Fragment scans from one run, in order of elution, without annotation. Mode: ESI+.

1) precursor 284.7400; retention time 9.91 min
161.060 [27]
210.068 [3]
225.091 [38]
238.062 [3]
253.086 [100]
254.093 [8]
257.081 [52]
257.117 [6]
270.088 [35]

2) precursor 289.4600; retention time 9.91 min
123.044 [58]
131.049 [13]
137.059 [13]
145.029 [6]
149.060 [18]
151.039 [77]
152.042 [77]
153.018 [67]
153.044 [67]
154.021 [6]
163.039 [100]
164.042 [15]
167.070 [27]
179.033 [10]
187.039 [5]
271.089 [16]
273.071 [5]
274.073 [15]

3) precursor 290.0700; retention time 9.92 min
123.044 [29]
131.049 [7]
137.060 [10]
145.028 [5]
149.059 [9]
151.039 [33]
152.042 [31]
153.018 [66]
153.044 [35]
154.022 [7]
163.039 [100]
164.042 [17]
167.070 [14]
179.034 [11]
187.039 [4]
271.088 [4]
274.074 [6]
290.073 [31]

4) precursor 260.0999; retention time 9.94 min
103.054 [19]
123.044 [41]
124.047 [5]
131.049 [92]
132.052 [16]
137.059 [16]
138.027 [4]
139.028 [4]
149.060 [100]
150.063 [16]
203.033 [4]
219.066 [6]

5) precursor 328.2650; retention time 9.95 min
75.026 [100]
93.037 [6]
98.984 [49]
107.049 [7]
117.073 [16]
123.044 [14]
137.060 [71]
153.055 [8]
161.059 [52]
163.075 [6]
175.074 [5]
177.054 [7]
219.101 [19]
254.088 [6]
255.102 [5]
271.096 [4]
286.219 [18]
304.229 [5]

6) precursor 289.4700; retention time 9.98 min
111.007 [3]
123.044 [13]
131.049 [4]
137.059 [7]
145.028 [5]
149.060 [4]
151.038 [10]
152.042 [8]
153.018 [69]
153.044 [10]
154.021 [6]
163.039 [100]
164.042 [11]
167.069 [4]
179.034 [14]
187.039 [4]
271.059 [4]

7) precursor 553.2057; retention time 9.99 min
123.044 [6]
163.075 [5]
177.091 [42]
203.107 [41]
205.086 [94]
206.089 [4]
227.107 [9]
233.117 [7]
237.112 [15]
245.117 [100]
246.120 [5]
263.128 [44]
285.076 [10]
327.086 [7]
341.137 [8]
345.096 [7]
357.096 [12]
479.134 [9]

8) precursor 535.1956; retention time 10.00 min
123.044 [20]
131.049 [7]
139.039 [10]
149.059 [27]
150.063 [4]
177.091 [18]
203.107 [16]
205.086 [3]
229.086 [53]
230.089 [6]
237.112 [4]
245.080 [100]
245.116 [9]
246.083 [7]
259.096 [8]
263.127 [12]
479.133 [4]

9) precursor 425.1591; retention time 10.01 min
101.060 [5]
107.049 [7]
123.044 [40]
131.049 [8]
137.059 [7]
149.060 [100]
150.063 [5]
151.075 [4]
153.055 [4]
163.074 [6]
179.070 [56]
301.106 [11]
361.000 [3]

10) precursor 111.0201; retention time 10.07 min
50.983 [30]
69.070 [100]
72.937 [40]
77.999 [38]
80.088 [42]

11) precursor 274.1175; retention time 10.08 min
103.054 [6]
107.049 [41]
108.052 [4]
123.044 [13]
131.049 [18]
132.052 [3]
137.059 [4]
147.044 [4]
148.047 [4]
149.060 [100]
150.063 [17]
151.039 [66]
152.042 [88]
153.044 [100]
154.047 [11]
167.070 [24]
168.074 [5]

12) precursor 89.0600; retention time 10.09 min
70.065 [100]
72.044 [84]
80.011 [18]

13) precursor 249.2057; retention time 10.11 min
57.070 [5]
59.049 [22]
118.077 [12]
161.096 [39]
175.039 [19]
189.090 [12]
192.037 [4]
230.089 [13]
231.101 [100]
232.105 [13]

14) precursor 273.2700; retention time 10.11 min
107.049 [14]
131.049 [4]
137.060 [9]
147.044 [3]
148.047 [5]
149.059 [29]
151.039 [96]
152.042 [100]
153.044 [21]
167.070 [12]

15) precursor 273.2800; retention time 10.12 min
107.049 [15]
131.049 [5]
137.060 [9]
147.044 [4]
148.047 [3]
149.059 [32]
151.039 [96]
152.042 [100]
153.044 [22]
167.070 [13]

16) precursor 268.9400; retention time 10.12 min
62.040 [12]
73.064 [14]
180.986 [16]
191.028 [16]
196.108 [15]
213.091 [19]
223.075 [20]
228.233 [18]
229.086 [56]
241.086 [100]
251.070 [27]

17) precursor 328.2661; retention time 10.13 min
75.026 [100]
89.042 [3]
93.036 [5]
98.984 [40]
117.073 [15]
137.060 [15]
153.055 [4]
230.998 [16]
275.201 [3]
286.219 [15]
304.229 [6]

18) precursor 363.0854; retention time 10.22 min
68.026 [2]
75.026 [8]
121.140 [2]
137.059 [2]
153.054 [30]
154.058 [2]
163.075 [3]
193.120 [2]
270.797 [2]
274.137 [2]
286.220 [4]
326.046 [4]
331.059 [20]
332.061 [2]
341.069 [3]
363.085 [100]

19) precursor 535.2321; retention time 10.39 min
123.044 [16]
137.060 [21]
191.106 [15]
203.106 [100]
204.111 [6]
209.081 [5]
217.122 [8]
245.117 [7]
259.096 [25]
260.099 [3]
263.127 [64]
264.131 [6]
331.115 [5]

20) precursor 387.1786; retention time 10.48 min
83.049 [3]
137.060 [4]
138.885 [3]
157.084 [11]
175.016 [5]
177.091 [57]
203.107 [33]
209.081 [32]
233.117 [3]
233.290 [4]
237.112 [4]
245.116 [5]
263.127 [7]
271.097 [7]
313.105 [7]
327.157 [5]
331.117 [100]
332.119 [6]

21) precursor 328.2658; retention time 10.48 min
75.026 [100]
76.026 [4]
81.070 [3]
89.042 [4]
93.037 [9]
98.984 [19]
117.073 [13]
189.163 [4]
229.195 [5]
247.206 [3]
286.219 [16]
287.223 [3]
304.230 [8]

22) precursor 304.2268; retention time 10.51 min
74.096 [7]
75.026 [23]
191.034 [6]
231.102 [5]
242.230 [7]
262.115 [11]
263.091 [19]
286.219 [100]
287.222 [12]
304.229 [49]

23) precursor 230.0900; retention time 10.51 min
175.039 [37]
211.075 [5]
213.054 [2]
214.062 [4]
230.089 [100]

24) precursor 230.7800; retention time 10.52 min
175.039 [100]

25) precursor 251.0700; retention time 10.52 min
84.081 [5]
149.024 [10]
163.214 [7]
232.105 [36]
233.108 [100]
251.067 [11]

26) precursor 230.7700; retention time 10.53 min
175.039 [100]

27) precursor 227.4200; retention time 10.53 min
105.935 [15]
129.925 [14]
132.937 [15]
186.221 [25]
187.039 [24]
213.054 [100]

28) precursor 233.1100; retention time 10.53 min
175.039 [39]
176.042 [100]
177.044 [18]
233.107 [76]

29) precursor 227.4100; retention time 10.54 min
81.901 [5]
137.060 [6]
167.070 [12]
186.222 [43]
187.039 [28]
213.054 [100]

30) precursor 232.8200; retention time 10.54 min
175.039 [39]
176.042 [100]
177.044 [12]

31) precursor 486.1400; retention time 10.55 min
175.039 [15]
213.054 [33]
229.022 [21]
229.086 [100]
230.089 [14]
231.102 [38]
238.027 [34]
247.032 [14]
256.045 [29]
257.052 [13]
265.050 [49]
266.058 [26]
274.055 [19]
316.038 [39]
343.061 [89]
344.068 [63]
370.084 [26]
371.091 [38]

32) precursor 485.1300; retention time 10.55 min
175.039 [6]
213.054 [16]
229.023 [7]
229.086 [100]
230.089 [13]
231.102 [15]
238.027 [15]
256.045 [33]
257.052 [6]
265.050 [54]
266.057 [10]
274.055 [25]
301.015 [6]
316.036 [6]
343.060 [76]
344.068 [13]
370.084 [70]
371.090 [38]

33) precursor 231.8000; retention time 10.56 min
175.039 [100]
176.042 [16]

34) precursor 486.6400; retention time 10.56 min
175.039 [23]
213.054 [37]
229.021 [23]
229.086 [85]
230.089 [16]
231.101 [52]
238.027 [50]
247.032 [17]
256.045 [20]
257.053 [20]
265.050 [28]
266.058 [33]
316.038 [60]
317.045 [20]
343.060 [65]
344.068 [100]
371.091 [29]
372.099 [15]

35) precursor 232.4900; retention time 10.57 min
175.039 [37]
176.042 [100]
177.044 [10]

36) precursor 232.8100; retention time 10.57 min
175.039 [40]
176.042 [100]
177.044 [12]

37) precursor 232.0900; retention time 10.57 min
175.039 [100]
176.042 [20]

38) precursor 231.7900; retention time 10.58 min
175.039 [100]
176.042 [14]

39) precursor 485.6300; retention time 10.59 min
175.039 [9]
213.054 [28]
229.022 [12]
229.085 [100]
230.089 [15]
231.101 [22]
238.027 [22]
256.045 [32]
257.053 [9]
265.050 [56]
266.058 [16]
274.055 [24]
301.015 [8]
316.037 [17]
343.060 [94]
344.067 [27]
370.084 [44]
371.090 [44]

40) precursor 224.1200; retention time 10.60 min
96.961 [29]
97.968 [9]
113.964 [37]
114.972 [5]
128.950 [30]
137.964 [18]
141.958 [36]
149.023 [100]
150.027 [14]
172.026 [10]
177.054 [10]
182.962 [14]
183.033 [20]
190.026 [21]
192.038 [19]
208.036 [25]
213.054 [94]
214.058 [13]

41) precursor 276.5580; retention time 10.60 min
115.039 [13]
129.018 [9]
133.049 [4]
157.050 [44]
205.050 [13]
227.070 [5]
245.081 [6]
259.096 [100]
260.100 [18]

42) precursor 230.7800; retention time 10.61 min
175.039 [100]

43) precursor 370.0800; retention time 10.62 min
111.992 [3]
142.107 [4]
171.828 [4]
233.806 [4]
273.137 [4]
285.020 [100]
301.015 [5]
303.030 [5]
313.908 [4]
329.008 [41]
330.014 [4]

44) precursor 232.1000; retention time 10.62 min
175.039 [100]
176.042 [19]

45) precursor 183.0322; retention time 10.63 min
72.937 [4]
95.049 [12]
97.969 [14]
98.984 [8]
100.957 [14]
105.033 [6]
113.964 [38]
118.967 [6]
123.044 [30]
137.060 [9]
140.046 [10]
141.959 [12]
141.983 [10]
151.039 [100]
153.055 [3]
155.070 [4]
165.055 [18]

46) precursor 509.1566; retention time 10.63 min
213.054 [100]
214.057 [24]
228.078 [5]
229.085 [36]
230.088 [4]
231.101 [17]
233.107 [4]
251.067 [75]
251.092 [4]
259.097 [6]
260.100 [14]
261.103 [13]
281.077 [76]
332.294 [3]
333.408 [4]
395.095 [4]
472.291 [4]
501.551 [4]

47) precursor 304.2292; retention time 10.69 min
75.026 [21]
191.034 [10]
205.050 [4]
242.230 [8]
245.081 [3]
259.097 [5]
260.240 [4]
263.091 [23]
264.095 [3]
286.219 [100]
287.222 [11]
304.230 [48]

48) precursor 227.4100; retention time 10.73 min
100.957 [3]
101.965 [15]
119.975 [4]
141.983 [3]
145.954 [15]
167.071 [7]
186.221 [23]
187.039 [12]
213.034 [3]
213.054 [100]

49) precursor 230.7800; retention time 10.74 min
175.039 [100]

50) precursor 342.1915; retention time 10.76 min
57.070 [8]
75.026 [65]
93.036 [6]
105.033 [7]
114.091 [78]
117.073 [7]
123.080 [22]
149.096 [20]
163.075 [7]
165.091 [100]
183.102 [8]
221.153 [15]
229.039 [5]
229.086 [23]
275.165 [4]
281.176 [7]
291.944 [3]
301.142 [25]

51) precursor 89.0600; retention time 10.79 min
61.029 [39]
70.065 [81]
72.044 [100]
72.081 [57]

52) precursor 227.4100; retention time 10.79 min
81.070 [3]
95.085 [3]
100.957 [3]
101.964 [17]
116.951 [3]
119.975 [9]
141.984 [8]
145.954 [16]
167.070 [4]
186.221 [34]
187.039 [17]
213.034 [3]
213.054 [100]

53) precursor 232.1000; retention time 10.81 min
175.039 [100]
176.042 [20]

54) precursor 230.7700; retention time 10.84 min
175.039 [100]
212.078 [3]

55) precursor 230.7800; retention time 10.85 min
175.039 [100]
212.078 [3]

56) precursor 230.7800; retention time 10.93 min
175.039 [100]

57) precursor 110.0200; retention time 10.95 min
55.054 [7]
55.068 [5]
67.054 [9]
68.993 [17]
71.940 [11]
72.937 [58]
77.001 [8]
77.999 [100]
78.999 [16]
85.006 [8]
87.004 [66]
88.004 [30]
90.948 [10]
93.070 [10]
95.012 [7]
97.968 [9]
100.956 [7]

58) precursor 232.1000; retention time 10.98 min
175.039 [100]
176.042 [21]

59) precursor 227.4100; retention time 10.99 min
100.140 [4]
100.957 [4]
101.965 [46]
116.952 [5]
117.959 [6]
119.975 [6]
129.971 [4]
141.984 [6]
143.958 [5]
145.929 [3]
145.954 [39]
155.070 [5]
167.070 [14]
181.049 [5]
186.222 [100]
187.039 [29]
187.225 [6]
213.054 [87]

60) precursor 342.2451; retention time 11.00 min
72.883 [6]
75.026 [100]
89.085 [6]
93.036 [6]
95.086 [9]
105.033 [10]
114.091 [70]
117.073 [15]
163.075 [23]
229.085 [14]
301.140 [59]

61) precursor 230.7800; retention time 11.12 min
175.039 [100]

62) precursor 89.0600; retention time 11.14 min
61.028 [28]
70.065 [81]
72.044 [100]
72.081 [43]
89.059 [17]

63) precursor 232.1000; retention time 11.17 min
175.039 [100]
176.042 [19]

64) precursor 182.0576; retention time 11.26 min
67.054 [6]
95.049 [17]
97.969 [24]
98.984 [42]
100.957 [32]
113.963 [66]
118.967 [7]
123.044 [36]
123.081 [5]
127.016 [10]
127.979 [5]
137.060 [23]
139.987 [5]
141.959 [22]
141.983 [10]
151.039 [100]
165.055 [22]
182.058 [25]

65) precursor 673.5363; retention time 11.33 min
75.026 [100]
89.041 [3]
117.073 [29]
286.219 [20]
304.230 [9]
328.266 [11]

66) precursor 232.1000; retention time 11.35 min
175.039 [100]
176.042 [19]

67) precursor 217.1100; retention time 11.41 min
69.070 [7]
83.049 [20]
103.847 [5]
111.044 [64]
111.117 [5]
112.047 [5]
133.165 [5]
135.926 [8]
141.044 [5]
155.070 [100]
173.080 [100]
184.779 [6]
199.096 [10]

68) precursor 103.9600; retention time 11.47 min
50.914 [40]
58.065 [50]
60.044 [61]
60.081 [100]
86.060 [45]
95.049 [53]

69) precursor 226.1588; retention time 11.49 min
98.961 [5]
99.969 [20]
105.033 [2]
114.956 [6]
115.964 [5]
116.861 [1]
116.971 [1]
117.980 [10]
129.979 [2]
136.849 [1]
136.861 [1]
136.877 [1]
139.963 [1]
139.988 [3]
143.959 [14]
186.221 [11]
226.159 [100]

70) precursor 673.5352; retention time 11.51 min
75.026 [100]
89.042 [3]
93.037 [6]
117.073 [30]
286.219 [22]
304.230 [9]
328.265 [8]

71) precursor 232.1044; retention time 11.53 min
175.039 [100]
176.042 [20]
232.105 [41]

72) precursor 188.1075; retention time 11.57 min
69.045 [100]
70.048 [4]
75.026 [41]
86.035 [3]
97.101 [4]
105.954 [8]
106.905 [6]
143.050 [5]
145.059 [36]
147.931 [9]
169.097 [4]
169.207 [3]
173.084 [7]
188.107 [13]

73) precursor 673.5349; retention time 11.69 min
75.026 [100]
89.042 [4]
93.036 [7]
117.073 [31]
286.219 [19]
304.229 [8]
328.266 [10]

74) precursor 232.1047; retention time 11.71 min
175.039 [100]
176.042 [23]
232.105 [47]

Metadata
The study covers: Bacteria, Fungi
Mass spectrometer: Q Exactive Plus
Sample: extract: 50% methanol soak; method: reverse phase LC-MS/MS, Q Exactive Plus; material: wood shavings extract
Study: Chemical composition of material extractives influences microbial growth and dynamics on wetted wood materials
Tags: metabolomics, built environment, wood
